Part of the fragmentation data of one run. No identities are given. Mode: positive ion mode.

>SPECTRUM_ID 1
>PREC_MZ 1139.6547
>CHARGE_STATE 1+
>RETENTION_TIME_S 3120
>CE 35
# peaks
1010.461 , 5
1081.567 , 100
1121.604 , 40

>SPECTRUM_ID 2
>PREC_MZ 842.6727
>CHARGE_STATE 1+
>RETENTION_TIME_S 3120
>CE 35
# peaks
662.549 , 15
680.428 , 100

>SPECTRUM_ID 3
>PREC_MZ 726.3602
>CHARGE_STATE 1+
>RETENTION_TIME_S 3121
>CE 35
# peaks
274.940 , 7
319.334 , 10
388.308 , 14
449.330 , 8
468.757 , 17
524.849 , 10
531.776 , 10
593.329 , 8
596.161 , 4
609.641 , 10
612.299 , 30
613.504 , 100
614.671 , 28
627.643 , 17
632.497 , 14
638.491 , 11
654.413 , 4
667.448 , 15
682.620 , 11
707.376 , 33
708.830 , 10
711.523 , 20

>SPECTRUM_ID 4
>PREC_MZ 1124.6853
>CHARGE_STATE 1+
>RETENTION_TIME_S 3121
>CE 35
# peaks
995.572 , 6
1065.669 , 41
1066.650 , 100
1105.771 , 9
1106.679 , 25

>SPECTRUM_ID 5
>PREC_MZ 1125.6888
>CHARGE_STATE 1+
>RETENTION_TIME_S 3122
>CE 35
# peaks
995.571 , 5
996.644 , 7
1066.597 , 67
1067.619 , 100
1106.631 , 15
1107.640 , 29

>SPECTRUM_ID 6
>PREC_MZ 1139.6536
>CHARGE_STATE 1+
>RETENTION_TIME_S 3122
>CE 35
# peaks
1081.549 , 100
1121.579 , 40

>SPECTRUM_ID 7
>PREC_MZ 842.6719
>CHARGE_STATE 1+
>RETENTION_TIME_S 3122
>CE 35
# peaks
644.555 , 6
662.623 , 16
680.470 , 100

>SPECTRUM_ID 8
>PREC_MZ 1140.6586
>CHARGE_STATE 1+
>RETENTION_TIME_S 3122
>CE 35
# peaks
1081.609 , 86
1082.608 , 100
1121.614 , 30
1122.601 , 43

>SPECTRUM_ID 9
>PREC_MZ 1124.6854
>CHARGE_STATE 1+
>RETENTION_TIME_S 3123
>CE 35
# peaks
994.553 , 4
995.606 , 6
1065.633 , 65
1066.667 , 100
1096.750 , 4
1105.640 , 15
1106.645 , 25

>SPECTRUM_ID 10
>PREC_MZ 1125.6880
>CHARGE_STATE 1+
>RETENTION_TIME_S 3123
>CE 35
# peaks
995.629 , 6
996.712 , 6
1039.602 , 5
1066.596 , 78
1067.603 , 100
1106.626 , 16
1107.673 , 28

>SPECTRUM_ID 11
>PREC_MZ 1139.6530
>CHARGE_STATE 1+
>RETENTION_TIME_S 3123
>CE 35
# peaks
1010.545 , 4
1081.596 , 100
1121.583 , 39

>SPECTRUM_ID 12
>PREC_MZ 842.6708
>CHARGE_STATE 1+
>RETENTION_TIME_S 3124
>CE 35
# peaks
662.509 , 9
680.397 , 100
824.404 , 6

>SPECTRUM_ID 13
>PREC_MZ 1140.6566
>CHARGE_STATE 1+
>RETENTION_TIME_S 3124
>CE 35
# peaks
1081.602 , 85
1082.621 , 100
1121.604 , 29
1122.666 , 43

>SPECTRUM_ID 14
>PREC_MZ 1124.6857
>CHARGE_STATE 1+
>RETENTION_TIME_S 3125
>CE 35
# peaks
994.518 , 6
995.654 , 7
1038.694 , 4
1065.598 , 59
1066.612 , 100
1096.697 , 4
1105.623 , 11
1106.647 , 25

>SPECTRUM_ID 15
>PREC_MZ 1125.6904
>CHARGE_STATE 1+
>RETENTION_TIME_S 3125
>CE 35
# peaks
995.736 , 8
996.694 , 6
1066.637 , 100
1067.664 , 91
1106.613 , 21
1107.777 , 25

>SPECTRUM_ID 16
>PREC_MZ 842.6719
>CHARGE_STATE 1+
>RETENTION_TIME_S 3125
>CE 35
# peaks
599.381 , 5
662.484 , 11
679.885 , 7
680.530 , 100
731.020 , 4
824.675 , 9

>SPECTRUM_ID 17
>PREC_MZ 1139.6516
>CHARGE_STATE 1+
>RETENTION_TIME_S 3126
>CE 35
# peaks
1081.607 , 100
1121.624 , 40

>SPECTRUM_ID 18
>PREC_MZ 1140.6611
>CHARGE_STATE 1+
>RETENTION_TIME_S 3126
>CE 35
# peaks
1081.643 , 74
1082.624 , 100
1121.644 , 27
1122.626 , 38

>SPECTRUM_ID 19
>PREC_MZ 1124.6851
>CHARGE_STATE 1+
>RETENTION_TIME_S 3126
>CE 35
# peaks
994.565 , 8
995.559 , 6
1065.638 , 100
1066.616 , 93
1095.566 , 4
1105.643 , 21
1106.605 , 22

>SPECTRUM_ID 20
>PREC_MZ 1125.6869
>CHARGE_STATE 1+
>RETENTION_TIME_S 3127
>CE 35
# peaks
995.642 , 7
996.586 , 5
1039.648 , 4
1066.562 , 100
1067.588 , 78
1106.631 , 23
1107.697 , 22

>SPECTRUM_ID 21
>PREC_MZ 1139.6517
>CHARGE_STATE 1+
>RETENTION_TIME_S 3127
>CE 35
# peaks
1081.560 , 100
1121.589 , 36

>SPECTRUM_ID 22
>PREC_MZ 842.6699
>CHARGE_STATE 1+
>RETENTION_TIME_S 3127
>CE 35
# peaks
599.287 , 4
662.553 , 10
680.493 , 100
810.826 , 6

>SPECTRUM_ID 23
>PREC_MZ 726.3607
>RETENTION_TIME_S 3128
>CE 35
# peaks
219.276 , 18
287.238 , 19
411.494 , 7
456.308 , 11
463.495 , 51
469.170 , 16
493.368 , 12
525.330 , 26
538.178 , 17
554.327 , 15
568.676 , 10
573.663 , 25
597.894 , 13
603.209 , 21
608.566 , 17
612.587 , 15
613.456 , 100
614.668 , 89
631.686 , 28
641.066 , 12
679.491 , 16
690.956 , 13
693.255 , 15
694.337 , 15
698.538 , 9
699.517 , 44
708.482 , 30
709.273 , 12

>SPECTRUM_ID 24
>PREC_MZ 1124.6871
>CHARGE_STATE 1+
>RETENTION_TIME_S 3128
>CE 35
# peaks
994.588 , 7
995.607 , 7
1038.639 , 4
1065.649 , 98
1066.650 , 100
1105.615 , 22
1106.619 , 25

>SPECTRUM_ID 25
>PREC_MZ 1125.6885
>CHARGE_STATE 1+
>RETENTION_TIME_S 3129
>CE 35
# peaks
995.495 , 6
996.540 , 7
1066.582 , 71
1067.616 , 100
1097.654 , 4
1106.614 , 16
1107.635 , 26

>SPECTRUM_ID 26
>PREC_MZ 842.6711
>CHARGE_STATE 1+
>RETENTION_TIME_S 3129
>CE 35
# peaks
662.570 , 7
680.453 , 100
824.689 , 9

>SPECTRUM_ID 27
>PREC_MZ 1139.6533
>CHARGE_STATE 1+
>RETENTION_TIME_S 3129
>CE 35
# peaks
1081.590 , 100
1121.617 , 38

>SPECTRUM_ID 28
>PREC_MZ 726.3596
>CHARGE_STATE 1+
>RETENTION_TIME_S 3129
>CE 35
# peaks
224.875 , 5
275.299 , 30
299.179 , 19
359.411 , 21
360.317 , 12
391.375 , 26
412.209 , 7
437.445 , 12
468.479 , 12
539.316 , 6
546.229 , 14
556.504 , 20
557.464 , 7
609.785 , 31
612.287 , 15
613.534 , 100
614.375 , 24
627.586 , 16
632.563 , 10
635.321 , 5
637.559 , 10
647.014 , 19
654.062 , 15
675.498 , 25
693.475 , 21
697.339 , 14
708.878 , 67
710.306 , 13

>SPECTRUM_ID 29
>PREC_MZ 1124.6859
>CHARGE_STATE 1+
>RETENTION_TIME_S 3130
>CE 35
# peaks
994.564 , 5
995.617 , 9
1038.681 , 5
1065.689 , 69
1066.642 , 100
1105.778 , 18
1106.693 , 23

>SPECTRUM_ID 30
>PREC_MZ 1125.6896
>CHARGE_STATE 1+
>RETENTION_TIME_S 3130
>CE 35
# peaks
995.609 , 5
996.590 , 6
1065.783 , 7
1066.640 , 57
1067.618 , 100
1106.614 , 13
1107.630 , 25

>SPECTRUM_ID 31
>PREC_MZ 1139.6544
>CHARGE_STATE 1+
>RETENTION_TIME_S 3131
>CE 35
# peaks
1081.603 , 100
1121.602 , 39

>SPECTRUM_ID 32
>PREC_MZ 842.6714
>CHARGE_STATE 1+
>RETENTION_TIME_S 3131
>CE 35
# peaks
662.511 , 12
680.458 , 100
806.730 , 4
824.554 , 6

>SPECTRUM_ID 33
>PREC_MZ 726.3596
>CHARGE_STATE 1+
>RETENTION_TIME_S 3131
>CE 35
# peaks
315.665 , 18
316.814 , 5
322.214 , 7
367.337 , 8
368.061 , 5
475.155 , 6
480.759 , 11
497.289 , 5
499.600 , 16
512.560 , 33
555.365 , 19
569.152 , 10
592.612 , 18
606.756 , 13
609.464 , 6
613.489 , 100
614.510 , 21
631.460 , 12
637.624 , 15
679.478 , 16
698.423 , 17
707.417 , 32
708.431 , 8

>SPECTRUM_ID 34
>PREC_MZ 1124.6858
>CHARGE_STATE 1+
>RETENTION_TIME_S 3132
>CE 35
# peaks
994.518 , 5
995.650 , 8
1038.769 , 4
1065.619 , 56
1066.630 , 100
1096.723 , 5
1105.738 , 14
1106.630 , 22

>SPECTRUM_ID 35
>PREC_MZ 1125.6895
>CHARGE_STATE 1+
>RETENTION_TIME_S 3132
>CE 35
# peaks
995.612 , 6
996.671 , 5
1066.600 , 100
1067.636 , 87
1106.600 , 22
1107.628 , 25

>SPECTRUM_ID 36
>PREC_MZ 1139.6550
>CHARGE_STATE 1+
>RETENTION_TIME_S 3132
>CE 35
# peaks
1010.622 , 4
1081.576 , 100
1121.650 , 35

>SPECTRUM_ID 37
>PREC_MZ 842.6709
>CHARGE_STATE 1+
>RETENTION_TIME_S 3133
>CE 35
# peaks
564.467 , 4
662.707 , 14
679.870 , 10
680.540 , 100
824.670 , 4

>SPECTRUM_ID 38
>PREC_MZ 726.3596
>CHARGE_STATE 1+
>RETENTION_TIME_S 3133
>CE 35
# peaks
233.117 , 20
319.238 , 10
330.814 , 24
395.313 , 8
401.461 , 33
418.202 , 22
419.280 , 7
423.800 , 11
444.355 , 17
472.230 , 12
516.424 , 14
535.318 , 7
553.919 , 11
567.301 , 30
585.479 , 10
603.836 , 13
612.434 , 9
613.718 , 100
614.672 , 32
622.889 , 26
631.568 , 19
639.430 , 11
641.495 , 26
655.145 , 30
661.331 , 9
667.656 , 6
707.439 , 100
708.552 , 20

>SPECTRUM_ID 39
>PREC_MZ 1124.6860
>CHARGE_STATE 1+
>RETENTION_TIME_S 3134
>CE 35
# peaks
994.592 , 7
995.657 , 7
1038.734 , 4
1065.691 , 77
1066.641 , 100
1105.653 , 17
1106.665 , 24

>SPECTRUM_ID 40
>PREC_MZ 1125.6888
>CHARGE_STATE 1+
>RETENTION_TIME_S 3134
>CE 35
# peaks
995.683 , 6
996.688 , 6
1039.603 , 5
1065.901 , 8
1066.814 , 65
1067.678 , 100
1106.648 , 12
1107.660 , 30

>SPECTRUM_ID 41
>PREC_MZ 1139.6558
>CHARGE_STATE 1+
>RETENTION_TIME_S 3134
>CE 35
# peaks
1010.566 , 4
1081.572 , 100
1121.603 , 37

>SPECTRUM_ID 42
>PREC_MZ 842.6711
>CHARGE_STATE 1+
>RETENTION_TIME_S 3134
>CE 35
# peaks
662.579 , 9
680.432 , 100
824.759 , 5

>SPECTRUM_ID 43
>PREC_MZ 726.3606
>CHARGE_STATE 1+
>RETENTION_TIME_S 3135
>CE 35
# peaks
291.150 , 25
315.035 , 31
317.164 , 14
330.075 , 35
340.854 , 21
381.127 , 20
451.401 , 37
469.314 , 17
487.113 , 68
501.342 , 14
529.606 , 25
540.075 , 19
586.036 , 15
608.783 , 22
613.285 , 100
614.347 , 73
625.688 , 17
626.456 , 28
627.693 , 63
629.769 , 17
636.321 , 42
637.451 , 20
640.304 , 46
649.303 , 12
655.444 , 37
698.722 , 16
707.762 , 38
708.373 , 49

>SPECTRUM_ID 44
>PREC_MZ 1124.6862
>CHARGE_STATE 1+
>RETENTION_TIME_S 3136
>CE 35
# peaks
994.598 , 6
995.575 , 7
1065.623 , 80
1066.619 , 100
1105.655 , 17
1106.593 , 25

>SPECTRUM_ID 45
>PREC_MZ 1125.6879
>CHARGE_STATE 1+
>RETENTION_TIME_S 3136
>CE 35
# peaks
995.607 , 7
996.601 , 6
1065.898 , 9
1066.779 , 100
1067.660 , 85
1097.775 , 4
1106.678 , 21
1107.691 , 26

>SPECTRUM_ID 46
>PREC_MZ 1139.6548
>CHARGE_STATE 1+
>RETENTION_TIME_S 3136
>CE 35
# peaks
1081.596 , 100
1121.620 , 41

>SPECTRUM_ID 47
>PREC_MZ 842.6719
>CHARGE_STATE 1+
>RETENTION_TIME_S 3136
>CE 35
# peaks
599.694 , 4
662.591 , 17
680.429 , 100

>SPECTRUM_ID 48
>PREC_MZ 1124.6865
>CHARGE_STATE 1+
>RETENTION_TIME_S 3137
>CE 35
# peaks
994.577 , 7
995.609 , 6
1065.679 , 100
1066.627 , 84
1105.718 , 24
1106.667 , 21

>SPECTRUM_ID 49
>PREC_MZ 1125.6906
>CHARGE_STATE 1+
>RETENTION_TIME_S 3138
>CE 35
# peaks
995.602 , 6
996.626 , 7
1038.643 , 4
1039.764 , 4
1066.603 , 91
1067.607 , 100
1106.580 , 21
1107.631 , 26

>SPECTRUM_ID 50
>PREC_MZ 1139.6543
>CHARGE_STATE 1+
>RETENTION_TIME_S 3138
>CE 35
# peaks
1081.612 , 100
1121.635 , 38

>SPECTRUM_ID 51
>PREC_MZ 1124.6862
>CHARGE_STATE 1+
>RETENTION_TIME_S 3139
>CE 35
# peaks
994.586 , 6
995.590 , 6
1065.604 , 81
1066.635 , 100
1095.634 , 4
1105.600 , 16
1106.608 , 25

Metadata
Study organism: Brassica oleracea var. capitata
Mass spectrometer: LTQ-FT (Thermo Fisher Scientific)
Sample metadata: cultivar: Kinkei201gou; organism: Brassica oleracea var. capitata; tissue: leaf
Study: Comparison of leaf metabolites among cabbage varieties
